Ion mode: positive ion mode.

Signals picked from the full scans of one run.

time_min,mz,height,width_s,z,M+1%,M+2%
0.79,810.496,1.7e2,2,-,-,-
0.80,122.921,1.1e3,4,-,-,-
0.80,638.586,4.2e2,3,-,-,-
0.80,124.922,2.5e2,3,-,-,-
0.80,710.618,2.4e2,3,-,-,-
0.80,534.680,2.9e2,2,-,-,-
0.80,448.726,2.3e2,3,-,-,-
0.80,418.937,2.0e2,3,-,-,-
0.81,208.968,8.2e2,3,-,-,-
0.81,181.958,7.3e2,2,-,-,-
0.81,112.894,5.0e2,2,-,-,-
0.81,114.892,2.5e2,2,-,-,-
0.82,213.070,8.8e2,2,-,-,-
0.82,224.983,2.9e2,2,-,-,-
0.83,185.029,1.1e3,2,-,-,-
0.83,176.120,3.2e2,2,-,-,-
0.84,174.892,2.8e2,4,-,-,-
0.84,310.818,1.7e2,3,-,-,-
0.84,139.914,1.6e2,2,-,-,-
0.84,240.863,1.5e2,2,-,-,-
0.85,130.044,6.2e2,5,-,-,-
0.85,147.072,4.8e2,3,-,-,-
0.85,258.103,2.8e2,3,-,-,-
0.86,214.054,1.5e2,3,-,-,-
0.87,219.023,2.0e2,4,-,-,-
0.87,159.073,1.5e2,3,-,-,-
0.90,455.097,2.3e2,2,-,-,-
0.92,458.166,1.1e3,2,-,-,-
0.92,116.382,4.7e2,2,-,-,-
0.92,577.038,3.4e2,2,1,24,-
0.92,117.070,3.2e2,3,-,-,-
0.92,723.149,1.9e2,4,-,-,-
0.93,280.077,9.1e2,3,-,-,-
0.93,767.079,6.0e2,2,-,-,-
0.93,721.095,4.1e2,2,-,-,-
0.93,298.086,3.9e2,2,-,-,-
0.93,424.024,3.3e2,2,-,-,-
0.93,543.107,2.7e2,4,1,26,-
0.93,805.051,2.7e2,2,-,-,-
0.93,541.078,2.2e2,2,-,-,-
0.93,741.035,2.0e2,3,-,-,-
0.93,325.103,2.0e2,2,-,-,-
0.93,598.125,1.8e2,3,-,-,-
0.93,571.076,1.7e2,2,-,-,-
0.94,344.068,1.9e3,2,1,18,15
0.94,461.976,8.5e2,3,1,16,24
0.94,118.030,4.5e2,2,-,-,-
0.94,244.086,3.6e2,2,1,13,-
0.94,136.041,2.9e2,2,-,-,-
0.94,884.984,2.7e2,2,-,-,-
0.94,318.030,2.3e2,4,-,-,-
0.94,184.025,2.0e2,2,-,-,-
0.94,820.036,1.8e2,3,-,-,-
0.94,183.031,1.5e2,2,-,-,-
0.94,482.087,1.4e2,3,-,-,-
0.94,127.038,1.4e2,3,-,-,-
0.95,381.060,1.7e3,5,-,-,-
0.95,383.052,4.4e2,2,-,-,-
0.95,664.088,2.1e2,4,1,31,-
0.95,842.027,1.4e2,3,1,49,36
0.96,499.930,4.1e2,4,1,21,32
0.96,453.945,1.8e2,4,-,-,-
0.97,263.009,3.8e2,10,1,11,-
1.28,396.982,2.4e2,4,1,28,19
1.28,461.976,1.5e2,3,-,-,-
1.29,182.026,9.7e2,3,1,10,14
1.29,344.069,9.2e2,3,-,-,-
1.29,382.024,4.8e2,3,1,17,19
1.29,899.936,3.2e2,2,1,54,49
1.29,118.029,2.7e2,3,-,-,-
1.29,396.978,2.6e2,5,1,25,17
1.29,477.938,2.6e2,4,1,19,-
1.29,731.088,2.3e2,3,1,34,-
1.29,541.095,1.6e2,3,-,-,-
1.30,118.083,2.2e2,3,1,14,-
1.31,130.083,1.6e2,3,-,-,-
1.42,150.056,1.4e2,6,-,-,-
1.45,308.510,1.5e2,5,-,-,-
1.45,233.054,1.5e2,8,-,-,-
1.45,308.065,2.1e3,6,-,-,-
1.45,309.086,6.9e2,8,-,-,-
1.45,179.044,4.5e2,8,1,8,-
1.45,310.079,3.8e2,7,-,-,-
1.45,615.144,1.8e2,6,1,30,17
1.48,482.088,1.5e2,6,-,-,-
1.66,211.960,1.4e2,6,-,-,-
1.83,332.121,5.7e2,3,1,18,-
1.88,307.067,6.2e2,4,2,29,-
1.88,613.132,3.7e2,3,1,27,12
1.88,484.094,1.9e2,4,1,22,14
1.88,308.076,1.7e2,4,1,14,-
1.97,132.098,2.9e2,3,-,-,-
2.00,121.062,2.0e2,3,1,11,-
2.03,164.070,4.3e2,4,1,10,-
2.03,149.043,1.6e2,3,-,-,-
2.04,116.068,2.5e2,3,1,12,16
2.04,148.051,2.1e2,3,-,-,-
2.06,132.098,2.9e2,3,1,10,-
2.17,180.084,1.7e2,2,-,-,-
2.28,323.054,1.7e2,4,-,-,-
2.30,538.101,1.3e3,3,1,25,16
2.35,146.058,1.5e2,3,-,-,-
2.38,209.039,1.5e2,2,-,-,-
2.39,226.064,5.5e2,3,-,-,-
2.41,164.068,2.0e2,3,1,10,-
2.42,210.068,5.7e2,2,1,16,-
2.53,310.066,7.5e2,3,1,18,13
2.53,328.076,5.1e2,3,1,15,-
2.53,166.032,3.6e2,3,1,10,-
2.53,118.029,3.3e2,3,-,-,-
2.53,461.945,2.9e2,4,1,29,-
2.53,148.022,2.3e2,3,-,-,-
2.53,431.984,1.9e2,4,1,18,25
2.53,460.937,1.5e2,3,-,-,-
2.53,735.087,1.5e2,3,-,-,-
2.54,380.984,2.4e2,4,1,30,-
2.55,240.043,2.1e2,4,-,-,-
2.56,120.076,5.2e2,3,-,-,-
2.56,485.193,1.5e2,2,-,-,-
2.63,158.077,1.8e2,5,1,10,-
2.64,369.984,1.5e2,3,-,-,-
2.70,220.112,1.5e2,2,-,-,-
2.89,192.137,2.3e2,3,-,-,-
3.03,158.959,1.7e2,48,-,-,-
3.22,188.065,3.9e2,3,1,17,-
3.22,205.093,2.0e2,3,-,-,-
3.32,502.965,2.7e2,4,1,26,31
3.32,422.006,2.0e2,5,1,40,-
3.33,369.097,1.2e3,3,1,22,-
3.33,862.177,1.1e3,3,1,34,27
3.33,817.132,4.6e2,2,1,36,25
3.33,130.061,4.4e2,4,1,16,-
3.33,498.146,3.7e2,3,-,-,-
3.33,208.059,2.7e2,4,-,-,-
3.33,494.097,2.4e2,3,-,-,-
3.34,202.119,6.3e2,3,1,19,8
3.34,415.151,5.1e2,3,-,-,-
3.34,416.146,3.4e2,3,1,19,-
3.34,253.106,3.1e2,3,-,-,-
3.34,381.126,2.8e2,3,-,-,-
3.34,907.227,2.6e2,3,1,40,-
3.34,254.102,2.2e2,3,-,-,-
3.34,184.110,1.4e2,4,-,-,-
3.35,414.142,1.7e3,3,-,-,-
3.35,548.014,1.7e2,4,-,-,-
3.48,249.080,2.1e2,3,-,-,-
3.55,279.126,2.5e2,2,1,16,-
3.60,277.158,3.3e2,3,-,-,-
3.71,773.174,2.9e2,3,1,31,12
3.72,741.185,1.3e3,3,1,36,12
3.72,595.139,3.3e2,3,1,34,-
3.72,433.097,2.2e2,4,1,27,-
3.81,795.195,2.2e2,5,1,61,-
3.81,664.076,4.4e2,3,-,-,-
3.81,635.126,4.4e2,3,1,30,-
3.81,665.083,3.8e2,3,1,30,20
3.81,790.237,3.2e2,3,1,42,-
3.81,607.113,3.1e2,3,2,61,-
3.81,827.130,2.8e2,3,1,42,-
3.81,826.123,1.9e2,3,-,-,-
3.81,425.067,1.7e2,3,-,-,-
3.82,208.067,3.9e2,3,-,-,-
3.82,404.140,3.6e2,3,-,-,-
3.82,795.188,3.1e2,4,1,42,33
3.82,440.023,3.1e2,4,-,-,-
3.82,386.106,2.9e2,5,-,-,-
3.82,387.113,2.7e2,3,1,22,-
3.82,441.031,2.6e2,3,-,-,-
3.82,226.076,2.5e2,3,-,-,-
3.82,411.071,2.0e2,4,1,24,-
3.82,224.063,1.9e2,4,-,-,-
3.82,800.667,1.5e2,2,2,70,-
3.82,487.032,1.4e2,4,1,28,-
3.84,919.074,2.2e2,3,-,-,-
3.86,399.104,8.8e2,3,1,20,10
3.86,237.062,6.3e2,3,-,-,-
3.86,160.072,4.0e2,3,-,-,-
3.86,532.974,1.6e2,3,-,-,-
3.88,757.183,1.5e2,3,1,51,-
3.91,193.121,3.5e2,3,-,-,-
3.96,404.139,6.7e2,4,1,22,-
3.96,225.070,5.3e2,3,1,16,-
3.96,440.022,2.8e2,3,-,-,-
3.96,425.070,1.9e2,4,-,-,-
3.96,795.194,1.6e2,3,1,32,-
3.96,411.072,1.6e2,4,-,-,-
3.96,409.096,1.5e2,3,-,-,-
3.97,757.184,4.0e3,3,1,34,11
3.97,441.030,1.8e2,3,1,26,-
3.97,208.068,1.7e2,3,-,-,-
3.97,418.156,1.6e2,3,1,26,-
3.97,811.109,1.4e2,3,-,-,-
4.01,207.133,3.5e2,3,-,-,-
4.14,1343.280,5.2e2,4,1,67,31
4.15,1344.277,3.1e2,5,1,51,20
4.25,595.136,1.2e3,3,1,32,8
4.25,433.098,1.7e2,3,-,-,-
4.33,236.175,5.8e2,3,-,-,-
4.33,235.549,2.0e2,2,-,-,-
4.44,399.107,3.6e2,3,1,23,-
